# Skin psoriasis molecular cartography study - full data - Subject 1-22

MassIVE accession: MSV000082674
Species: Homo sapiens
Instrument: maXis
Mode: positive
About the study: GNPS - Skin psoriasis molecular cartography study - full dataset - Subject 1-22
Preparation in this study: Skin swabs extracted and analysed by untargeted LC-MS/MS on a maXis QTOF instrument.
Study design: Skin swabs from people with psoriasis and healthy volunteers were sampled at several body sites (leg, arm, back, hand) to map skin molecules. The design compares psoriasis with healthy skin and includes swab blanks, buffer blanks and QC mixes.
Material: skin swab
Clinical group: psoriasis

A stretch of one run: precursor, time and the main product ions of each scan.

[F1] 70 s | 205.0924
| mass/charge | I (%) |
| --- | --- |
| 188.0680 | 100 |
| 186.9476 | 15 |
| 173.1140 | 26 |
| 171.1024 | 22 |
| 163.9340 | 10 |
| 159.0930 | 16 |
| 118.0656 | 18 |

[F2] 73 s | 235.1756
| mass/charge | I (%) |
| --- | --- |
| 235.1775 | 100 |
| 217.1008 | 11 |
| 213.9675 | 11 |
| 208.1014 | 11 |
| 173.0903 | 6 |
| 155.1060 | 8 |
| 97.9919 | 10 |
| 86.0998 | 29 |

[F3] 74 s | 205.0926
| mass/charge | I (%) |
| --- | --- |
| 205.0962 | 8 |
| 201.0340 | 10 |
| 189.0675 | 9 |
| 188.0715 | 100 |
| 187.0594 | 9 |
| 146.0611 | 12 |
| 140.9945 | 8 |
| 132.0806 | 14 |
| 130.0585 | 9 |

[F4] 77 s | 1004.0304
| mass/charge | I (%) |
| --- | --- |
| 946.0046 | 6 |
| 944.9949 | 24 |
| 943.9882 | 100 |
| 943.8683 | 4 |
| 921.9874 | 9 |
| 689.8795 | 11 |
| 684.8456 | 9 |
| 644.0204 | 10 |
| 621.9415 | 8 |
| 566.7141 | 4 |
| 403.9006 | 9 |
| 307.0864 | 4 |
| 129.0464 | 9 |
| 84.0800 | 16 |
| 80.9492 | 10 |

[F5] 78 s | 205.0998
| mass/charge | I (%) |
| --- | --- |
| 205.1008 | 28 |
| 189.0686 | 12 |
| 188.1328 | 12 |
| 188.0688 | 100 |
| 187.1095 | 10 |
| 146.0546 | 10 |
| 132.0785 | 11 |
| 124.0862 | 12 |
| 118.0603 | 8 |
| 113.9875 | 12 |

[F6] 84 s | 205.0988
| mass/charge | I (%) |
| --- | --- |
| 205.0967 | 20 |
| 189.0809 | 19 |
| 188.0705 | 100 |
| 181.9706 | 9 |
| 162.9753 | 8 |
| 147.0634 | 14 |
| 146.0633 | 7 |

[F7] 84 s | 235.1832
| mass/charge | I (%) |
| --- | --- |
| 217.1067 | 46 |
| 207.0512 | 38 |
| 194.9394 | 49 |
| 181.0362 | 76 |
| 152.0652 | 61 |
| 101.0591 | 67 |
| 86.0922 | 100 |

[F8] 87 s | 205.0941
| mass/charge | I (%) |
| --- | --- |
| 205.0961 | 29 |
| 189.0677 | 11 |
| 188.0697 | 100 |
| 187.0002 | 5 |
| 165.1175 | 6 |
| 146.0614 | 16 |
| 114.0528 | 5 |
| 99.0443 | 4 |

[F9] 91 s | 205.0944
| mass/charge | I (%) |
| --- | --- |
| 205.0953 | 59 |
| 189.0752 | 16 |
| 188.0697 | 100 |
| 162.0062 | 7 |
| 160.0926 | 9 |
| 159.1000 | 11 |
| 159.0862 | 10 |
| 146.0631 | 16 |

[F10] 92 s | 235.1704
| mass/charge | I (%) |
| --- | --- |
| 218.1178 | 78 |
| 217.1324 | 57 |
| 217.1133 | 72 |
| 213.9248 | 38 |
| 199.0981 | 80 |
| 191.1219 | 100 |
| 175.9220 | 97 |
| 86.0951 | 80 |
| 80.9463 | 61 |

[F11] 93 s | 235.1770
| mass/charge | I (%) |
| --- | --- |
| 217.1151 | 100 |
| 211.1799 | 35 |
| 175.9957 | 100 |
| 173.0775 | 77 |

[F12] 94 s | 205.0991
| mass/charge | I (%) |
| --- | --- |
| 205.0959 | 29 |
| 189.0729 | 36 |
| 188.8466 | 4 |
| 188.0697 | 100 |
| 176.9741 | 9 |
| 170.0650 | 8 |
| 146.0562 | 12 |
| 144.0791 | 12 |

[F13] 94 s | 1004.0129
| mass/charge | I (%) |
| --- | --- |
| 945.9841 | 11 |
| 945.0092 | 13 |
| 943.9915 | 100 |
| 865.7508 | 5 |
| 678.9697 | 4 |
| 544.1149 | 9 |
| 536.7267 | 6 |
| 490.7969 | 5 |
| 394.0147 | 6 |
| 84.9084 | 7 |
| 84.0776 | 11 |

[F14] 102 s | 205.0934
| mass/charge | I (%) |
| --- | --- |
| 205.0940 | 22 |
| 190.0702 | 5 |
| 189.0726 | 14 |
| 188.0707 | 100 |
| 158.0003 | 6 |
| 146.0508 | 5 |
| 131.0671 | 5 |
| 114.9726 | 5 |

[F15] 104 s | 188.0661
| mass/charge | I (%) |
| --- | --- |
| 181.9497 | 38 |
| 172.1119 | 37 |
| 170.0640 | 19 |
| 168.9518 | 52 |
| 163.9615 | 39 |
| 154.9612 | 35 |
| 147.0696 | 30 |
| 146.0620 | 100 |
| 144.0819 | 63 |
| 98.9777 | 32 |
| 97.9658 | 37 |

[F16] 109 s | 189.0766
| mass/charge | I (%) |
| --- | --- |
| 181.0121 | 38 |
| 170.0637 | 34 |
| 167.9744 | 45 |
| 147.0623 | 30 |
| 146.0568 | 100 |
| 144.0023 | 31 |

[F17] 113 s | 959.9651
| mass/charge | I (%) |
| --- | --- |
| 959.9612 | 100 |
| 958.0173 | 13 |
| 861.9501 | 5 |
| 826.9971 | 9 |
| 825.9445 | 12 |
| 750.6336 | 17 |
| 721.3762 | 8 |
| 716.9118 | 5 |
| 673.0315 | 16 |
| 664.9103 | 4 |
| 482.7910 | 7 |
| 465.9361 | 9 |
| 465.7407 | 15 |
| 452.8012 | 13 |
| 335.9066 | 9 |
| 223.0922 | 9 |
| 173.0762 | 13 |

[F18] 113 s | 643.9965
| mass/charge | I (%) |
| --- | --- |
| 602.0233 | 41 |
| 495.1028 | 30 |
| 410.9435 | 67 |
| 405.2592 | 20 |
| 400.3025 | 71 |
| 347.1782 | 54 |
| 169.0552 | 100 |

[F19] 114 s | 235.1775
| mass/charge | I (%) |
| --- | --- |
| 235.1776 | 100 |
| 231.0914 | 8 |
| 230.9649 | 10 |
| 216.9622 | 11 |
| 194.9469 | 9 |
| 192.9432 | 5 |
| 188.9636 | 11 |
| 155.0621 | 13 |
| 101.0678 | 2 |
| 86.0981 | 31 |

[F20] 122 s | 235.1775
| mass/charge | I (%) |
| --- | --- |
| 217.1190 | 36 |
| 210.9525 | 44 |
| 191.0348 | 76 |
| 184.0014 | 67 |
| 179.1038 | 46 |
| 177.0544 | 32 |
| 86.0956 | 100 |

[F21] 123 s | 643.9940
| mass/charge | I (%) |
| --- | --- |
| 609.1893 | 52 |
| 570.3394 | 58 |
| 549.9915 | 58 |
| 525.0354 | 73 |
| 498.7465 | 65 |
| 497.8908 | 48 |
| 475.0304 | 100 |
| 374.0660 | 65 |
| 313.2005 | 19 |
| 299.1402 | 53 |
| 228.9538 | 82 |

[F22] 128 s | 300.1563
| mass/charge | I (%) |
| --- | --- |
| 283.2650 | 73 |
| 277.2634 | 46 |
| 275.7132 | 12 |
| 275.2380 | 100 |
| 261.1147 | 19 |
| 259.0123 | 51 |
| 258.2422 | 29 |
| 257.2498 | 61 |
| 239.2461 | 42 |
| 235.0771 | 53 |
| 218.0416 | 51 |
| 215.1025 | 75 |
| 199.0779 | 39 |
| 181.9919 | 54 |

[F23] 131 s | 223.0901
| mass/charge | I (%) |
| --- | --- |
| 213.9830 | 53 |
| 198.0547 | 68 |
| 189.0910 | 93 |
| 175.9861 | 78 |
| 163.0413 | 75 |
| 159.0135 | 100 |
| 139.1533 | 86 |

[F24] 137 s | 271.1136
| mass/charge | I (%) |
| --- | --- |
| 253.9769 | 66 |
| 251.9293 | 54 |
| 234.9811 | 45 |
| 228.1124 | 49 |
| 225.1236 | 100 |
| 183.0680 | 44 |
| 175.1060 | 18 |
| 170.0557 | 73 |
| 158.9817 | 54 |

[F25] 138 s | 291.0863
| mass/charge | I (%) |
| --- | --- |
| 291.0887 | 92 |
| 265.1707 | 8 |
| 263.0821 | 12 |
| 261.0273 | 25 |
| 252.8946 | 19 |
| 249.0680 | 20 |
| 247.0963 | 17 |
| 226.9164 | 19 |
| 222.9771 | 20 |
| 198.0166 | 26 |
| 194.0085 | 17 |
| 187.0795 | 18 |
| 170.0585 | 21 |
| 169.0481 | 12 |
| 167.1052 | 13 |
| 165.0657 | 32 |
| 147.0520 | 23 |
| 140.0414 | 22 |
| 139.0355 | 100 |
| 123.0460 | 62 |

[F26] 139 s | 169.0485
| mass/charge | I (%) |
| --- | --- |
| 169.0520 | 100 |
| 151.1454 | 15 |
| 144.9781 | 17 |
| 141.0543 | 14 |
| 123.0771 | 19 |

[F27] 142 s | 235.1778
| mass/charge | I (%) |
| --- | --- |
| 235.1810 | 100 |
| 228.9575 | 10 |
| 217.1087 | 14 |
| 208.1511 | 13 |
| 164.0717 | 13 |
| 125.0320 | 33 |
| 86.0953 | 12 |

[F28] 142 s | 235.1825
| mass/charge | I (%) |
| --- | --- |
| 235.1806 | 100 |
| 217.1060 | 12 |
| 206.9881 | 7 |
| 175.0850 | 6 |
| 125.0360 | 9 |
| 119.0796 | 3 |
| 87.0969 | 8 |
| 86.0979 | 34 |

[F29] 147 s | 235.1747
| mass/charge | I (%) |
| --- | --- |
| 225.0826 | 14 |
| 217.1025 | 8 |
| 213.9629 | 11 |
| 210.9350 | 7 |
| 195.0612 | 22 |
| 173.0865 | 5 |
| 152.0558 | 11 |
| 125.0316 | 12 |
| 123.0745 | 5 |
| 86.0958 | 100 |

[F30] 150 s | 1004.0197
| mass/charge | I (%) |
| --- | --- |
| 947.1671 | 8 |
| 944.9969 | 16 |
| 943.9953 | 100 |
| 921.9933 | 7 |
| 902.8939 | 6 |
| 841.4846 | 8 |
| 814.8781 | 11 |
| 736.0136 | 6 |
| 695.8074 | 11 |
| 689.9472 | 8 |
| 653.1919 | 9 |
| 581.7018 | 10 |
| 568.1538 | 12 |
| 546.0920 | 8 |
| 511.8107 | 11 |
| 441.7609 | 8 |
| 370.8761 | 9 |
| 340.9163 | 14 |
| 337.1938 | 9 |
| 323.0544 | 8 |
| 314.9406 | 11 |
| 191.0018 | 17 |

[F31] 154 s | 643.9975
| mass/charge | I (%) |
| --- | --- |
| 630.6721 | 79 |
| 597.3928 | 50 |
| 582.0504 | 85 |
| 562.9819 | 94 |
| 541.9234 | 62 |
| 528.1659 | 100 |
| 484.8755 | 29 |
| 483.9559 | 40 |

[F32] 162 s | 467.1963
| mass/charge | I (%) |
| --- | --- |
| 467.1932 | 100 |
| 465.1573 | 9 |
| 402.2265 | 10 |
| 382.8029 | 3 |
| 350.9027 | 12 |
| 313.2112 | 6 |
| 304.9849 | 7 |
| 256.9854 | 8 |
| 158.0247 | 4 |
| 106.0312 | 10 |

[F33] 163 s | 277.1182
| mass/charge | I (%) |
| --- | --- |
| 277.1154 | 100 |
| 260.1185 | 19 |
| 258.2193 | 15 |
| 257.2464 | 18 |
| 232.1001 | 15 |
| 231.1012 | 4 |
| 229.9906 | 12 |
| 216.9252 | 13 |
| 212.9838 | 13 |
| 168.9912 | 17 |
| 166.0840 | 23 |
| 164.0653 | 14 |
| 149.0231 | 11 |
| 127.9535 | 5 |
| 120.0831 | 25 |
| 116.0003 | 13 |
| 111.0831 | 23 |
| 95.0827 | 21 |
| 84.0429 | 13 |

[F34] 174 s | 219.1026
| mass/charge | I (%) |
| --- | --- |
| 219.0994 | 100 |
| 214.9343 | 8 |
| 213.9473 | 12 |
| 201.0908 | 10 |
| 194.9930 | 10 |
| 191.1061 | 12 |
| 183.0995 | 12 |
| 175.0846 | 11 |
| 169.0170 | 10 |
| 156.0558 | 8 |
| 130.9409 | 10 |

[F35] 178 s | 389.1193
| mass/charge | I (%) |
| --- | --- |
| 389.1212 | 100 |
| 387.2234 | 13 |
| 363.9540 | 8 |
| 329.1105 | 10 |
| 289.1229 | 13 |
| 256.1933 | 11 |
| 255.1514 | 17 |
| 229.0883 | 11 |
| 209.1046 | 19 |
| 192.0343 | 48 |
| 169.0715 | 15 |
| 149.1343 | 22 |
| 149.0201 | 24 |

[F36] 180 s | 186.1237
| mass/charge | I (%) |
| --- | --- |
| 181.1300 | 4 |
| 169.0958 | 11 |
| 169.0392 | 18 |
| 164.1163 | 19 |
| 163.1124 | 100 |
| 162.0090 | 18 |
| 149.1042 | 17 |
| 143.9577 | 11 |
| 125.0671 | 7 |
| 116.9725 | 16 |

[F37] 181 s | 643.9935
| mass/charge | I (%) |
| --- | --- |
| 563.1165 | 32 |
| 545.2188 | 33 |
| 532.9167 | 38 |
| 508.9978 | 33 |
| 501.2662 | 39 |
| 469.2128 | 38 |
| 441.0064 | 36 |
| 434.0786 | 42 |
| 431.0433 | 53 |
| 415.0301 | 52 |
| 405.1085 | 31 |
| 402.9493 | 29 |
| 393.9877 | 62 |
| 381.1303 | 30 |
| 375.1664 | 76 |
| 367.2260 | 44 |
| 359.1687 | 47 |
| 319.0309 | 52 |
| 303.0862 | 50 |
| 265.1028 | 40 |
| 236.1035 | 53 |
| 181.0561 | 100 |

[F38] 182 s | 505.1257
| mass/charge | I (%) |
| --- | --- |
| 505.1267 | 100 |
| 486.0412 | 14 |
| 469.1797 | 15 |
| 464.0692 | 8 |
| 433.2357 | 13 |
| 399.0235 | 11 |
| 383.1602 | 8 |
| 371.2172 | 13 |
| 365.1630 | 15 |
| 334.9695 | 16 |
| 249.9614 | 4 |
| 209.1505 | 30 |
| 191.1423 | 9 |
| 164.9190 | 12 |
| 125.0325 | 23 |

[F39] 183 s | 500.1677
| mass/charge | I (%) |
| --- | --- |
| 463.1987 | 7 |
| 435.0966 | 5 |
| 413.0792 | 8 |
| 396.8804 | 8 |
| 375.1949 | 6 |
| 359.2463 | 6 |
| 344.1300 | 6 |
| 343.0948 | 16 |
| 325.1024 | 7 |
| 209.1477 | 6 |
| 199.0658 | 21 |
| 197.0846 | 6 |
| 196.0708 | 6 |
| 182.0493 | 9 |
| 181.0472 | 100 |
| 167.0700 | 7 |
| 162.0671 | 6 |
| 160.1317 | 8 |

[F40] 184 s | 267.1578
| mass/charge | I (%) |
| --- | --- |
| 267.1559 | 100 |
| 265.1404 | 2 |
| 250.1503 | 3 |
| 250.1151 | 9 |
| 249.1143 | 18 |
| 249.0181 | 3 |
| 245.0640 | 2 |
| 231.1529 | 2 |
| 225.1178 | 3 |
| 186.0039 | 3 |
| 171.1150 | 3 |
| 171.0564 | 3 |
| 142.1682 | 4 |
| 124.9918 | 4 |
| 99.0444 | 3 |
| 97.0994 | 4 |

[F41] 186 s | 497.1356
| mass/charge | I (%) |
| --- | --- |
| 461.9444 | 7 |
| 434.9824 | 13 |
| 430.8224 | 13 |
| 389.0262 | 14 |
| 381.1573 | 12 |
| 371.1049 | 16 |
| 347.2457 | 11 |
| 325.0991 | 17 |
| 311.1331 | 13 |
| 298.1493 | 9 |
| 295.1087 | 4 |
| 267.1625 | 8 |
| 242.9981 | 10 |
| 212.9862 | 5 |
| 199.0577 | 35 |
| 181.0489 | 100 |
| 173.1165 | 15 |
| 167.0660 | 5 |
| 140.0656 | 10 |
| 133.0851 | 12 |

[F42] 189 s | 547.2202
| mass/charge | I (%) |
| --- | --- |
| 547.2148 | 100 |
| 530.1204 | 6 |
| 491.7697 | 8 |
| 460.9035 | 11 |
| 453.1204 | 8 |
| 446.1628 | 10 |
| 400.1825 | 13 |
| 349.1802 | 5 |
| 341.1035 | 15 |
| 318.9828 | 12 |
| 309.1519 | 10 |
| 305.1797 | 11 |
| 296.1454 | 7 |
| 294.8850 | 10 |
| 291.0128 | 10 |
| 286.0979 | 11 |
| 227.0640 | 10 |
| 226.9158 | 7 |
| 211.0670 | 8 |
| 187.0294 | 12 |
| 165.1172 | 12 |
| 165.0901 | 8 |

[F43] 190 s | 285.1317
| mass/charge | I (%) |
| --- | --- |
| 283.1483 | 94 |
| 269.1445 | 51 |
| 266.1722 | 54 |
| 249.1337 | 84 |
| 230.1103 | 20 |
| 230.0306 | 68 |
| 226.0644 | 51 |
| 208.1625 | 100 |
| 207.0950 | 16 |
| 205.0108 | 65 |
| 183.0999 | 58 |
| 155.1023 | 67 |
| 153.1286 | 70 |
| 103.0779 | 77 |

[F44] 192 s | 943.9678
| mass/charge | I (%) |
| --- | --- |
| 907.0060 | 48 |
| 889.9767 | 44 |
| 889.1993 | 30 |
| 805.1397 | 47 |
| 773.0866 | 45 |
| 756.9368 | 56 |
| 751.8619 | 44 |
| 687.6097 | 53 |
| 685.3286 | 45 |
| 657.2971 | 64 |
| 644.0133 | 51 |
| 598.9771 | 75 |
| 551.1867 | 78 |
| 549.1204 | 84 |
| 532.2288 | 26 |
| 527.2335 | 90 |
| 521.1833 | 44 |
| 380.9467 | 45 |
| 323.1852 | 67 |
| 308.0965 | 71 |
| 307.1431 | 64 |
| 246.1341 | 100 |

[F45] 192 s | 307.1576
| mass/charge | I (%) |
| --- | --- |
| 296.9507 | 57 |
| 285.0713 | 100 |
| 277.1161 | 65 |
| 265.1201 | 17 |
| 247.0941 | 74 |
| 237.1632 | 44 |
| 220.8095 | 17 |
| 203.0129 | 49 |
| 166.0543 | 66 |
| 151.0391 | 86 |
| 149.1349 | 69 |

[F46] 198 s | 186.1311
| mass/charge | I (%) |
| --- | --- |
| 186.1305 | 100 |
| 182.1336 | 23 |
| 182.0432 | 14 |
| 181.9508 | 23 |
| 181.1262 | 23 |
| 177.0092 | 25 |
| 164.1156 | 40 |
| 163.1161 | 86 |
| 140.9975 | 11 |
| 127.0914 | 13 |
| 108.0517 | 18 |
| 107.0484 | 13 |
| 99.0609 | 14 |
| 93.0386 | 13 |

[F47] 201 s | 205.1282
| mass/charge | I (%) |
| --- | --- |
| 205.1305 | 100 |
| 201.8630 | 25 |
| 201.0314 | 23 |
| 186.9581 | 24 |
| 178.1168 | 20 |
| 170.0867 | 16 |
| 139.0748 | 22 |
| 115.9858 | 28 |

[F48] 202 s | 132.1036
| mass/charge | I (%) |
| --- | --- |
| 132.1038 | 100 |
| 98.9998 | 14 |
| 86.0956 | 47 |
| 86.0608 | 22 |

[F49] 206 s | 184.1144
| mass/charge | I (%) |
| --- | --- |
| 184.1153 | 100 |
| 180.8236 | 3 |
| 180.1121 | 6 |
| 179.1089 | 19 |
| 167.1027 | 8 |
| 165.0917 | 9 |
| 163.1121 | 4 |
| 162.0994 | 3 |
| 161.1002 | 21 |
| 159.9641 | 5 |
| 141.9673 | 3 |
| 125.0348 | 8 |
| 113.9606 | 6 |
| 97.9694 | 15 |
| 95.0154 | 7 |

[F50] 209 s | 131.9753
| mass/charge | I (%) |
| --- | --- |
| 123.0139 | 29 |
| 113.9663 | 65 |
| 88.0094 | 100 |
| 86.0967 | 97 |

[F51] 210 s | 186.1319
| mass/charge | I (%) |
| --- | --- |
| 186.1317 | 64 |
| 182.1279 | 6 |
| 181.1263 | 25 |
| 169.0842 | 8 |
| 167.1043 | 5 |
| 164.1202 | 4 |
| 163.9361 | 5 |
| 163.1148 | 100 |
| 145.1052 | 4 |
| 142.9870 | 6 |
| 140.9904 | 7 |
| 138.9872 | 5 |
| 127.0935 | 17 |
| 117.9793 | 5 |
| 107.0505 | 13 |
| 103.0592 | 7 |
| 93.0309 | 6 |
| 90.9251 | 5 |
| 79.0241 | 5 |
| 75.0233 | 6 |

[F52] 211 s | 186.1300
| mass/charge | I (%) |
| --- | --- |
| 186.1282 | 97 |
| 182.1306 | 13 |
| 181.9513 | 20 |
| 181.1255 | 52 |
| 177.0158 | 9 |
| 176.0240 | 8 |
| 163.1153 | 100 |
| 145.0964 | 10 |
| 127.0953 | 31 |
| 127.0378 | 11 |
| 118.9440 | 9 |
| 117.9751 | 7 |
| 111.0908 | 9 |
| 95.0159 | 16 |
| 75.0249 | 8 |

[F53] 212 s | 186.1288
| mass/charge | I (%) |
| --- | --- |
| 186.1291 | 100 |
| 183.1196 | 14 |
| 181.1219 | 25 |
| 173.8153 | 21 |
| 168.0678 | 15 |
| 164.1119 | 27 |
| 163.1143 | 92 |
| 161.9793 | 25 |
| 145.0984 | 15 |
| 144.9677 | 12 |
| 144.0877 | 10 |
| 127.0906 | 19 |
| 77.0074 | 19 |

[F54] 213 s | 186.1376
| mass/charge | I (%) |
| --- | --- |
| 182.1279 | 8 |
| 181.1267 | 22 |
| 179.9974 | 8 |
| 163.1775 | 12 |
| 163.1145 | 100 |
| 161.0985 | 9 |
| 145.1053 | 28 |
| 144.9913 | 5 |
| 143.0821 | 9 |
| 128.0959 | 8 |
| 127.0950 | 26 |
| 101.0439 | 8 |
| 99.0606 | 9 |
| 97.9892 | 12 |
| 84.0907 | 12 |
| 75.0255 | 9 |

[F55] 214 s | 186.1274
| mass/charge | I (%) |
| --- | --- |
| 186.1305 | 66 |
| 182.1254 | 9 |
| 181.9437 | 6 |
| 181.1251 | 24 |
| 177.0156 | 6 |
| 169.0842 | 7 |
| 167.0704 | 13 |
| 165.1072 | 10 |
| 164.1215 | 8 |
| 163.1132 | 100 |
| 146.9630 | 8 |
| 143.0816 | 6 |
| 129.0505 | 7 |
| 127.0947 | 14 |

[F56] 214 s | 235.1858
| mass/charge | I (%) |
| --- | --- |
| 226.9888 | 41 |
| 196.0225 | 30 |
| 195.0247 | 56 |
| 189.1010 | 69 |
| 185.0485 | 72 |
| 121.0322 | 100 |

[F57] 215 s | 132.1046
| mass/charge | I (%) |
| --- | --- |
| 132.1018 | 100 |
| 122.0185 | 11 |
| 86.0981 | 47 |

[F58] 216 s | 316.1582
| mass/charge | I (%) |
| --- | --- |
| 314.3084 | 35 |
| 314.1624 | 14 |
| 301.1674 | 14 |
| 299.1763 | 18 |
| 298.1652 | 14 |
| 297.2091 | 17 |
| 297.1475 | 55 |
| 280.1382 | 16 |
| 279.1903 | 9 |
| 279.1365 | 100 |
| 277.2503 | 11 |
| 263.1550 | 25 |
| 253.1274 | 17 |
| 251.1226 | 21 |
| 237.0923 | 20 |
| 227.0664 | 20 |
| 211.0741 | 33 |
| 192.0800 | 18 |
| 178.0921 | 14 |
| 132.0533 | 18 |
| 101.0976 | 16 |
| 101.0588 | 27 |

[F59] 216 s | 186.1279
| mass/charge | I (%) |
| --- | --- |
| 186.1315 | 100 |
| 181.1296 | 11 |
| 164.1148 | 8 |
| 163.9359 | 9 |
| 163.1152 | 74 |
| 163.0043 | 4 |
| 151.1171 | 7 |
| 151.0311 | 3 |
| 145.1022 | 17 |
| 141.1290 | 11 |
| 128.9446 | 8 |
| 127.0932 | 22 |
| 120.0388 | 9 |
| 107.0522 | 11 |
| 83.0198 | 10 |

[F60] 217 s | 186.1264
| mass/charge | I (%) |
| --- | --- |
| 186.1300 | 37 |
| 182.0131 | 8 |
| 181.1231 | 15 |
| 164.9663 | 4 |
| 164.1147 | 15 |
| 163.1137 | 100 |
| 145.1010 | 5 |
| 117.0732 | 5 |
| 99.0627 | 8 |
| 97.0476 | 4 |
| 95.0132 | 5 |
| 91.9482 | 4 |
| 80.0221 | 7 |
| 75.0266 | 5 |
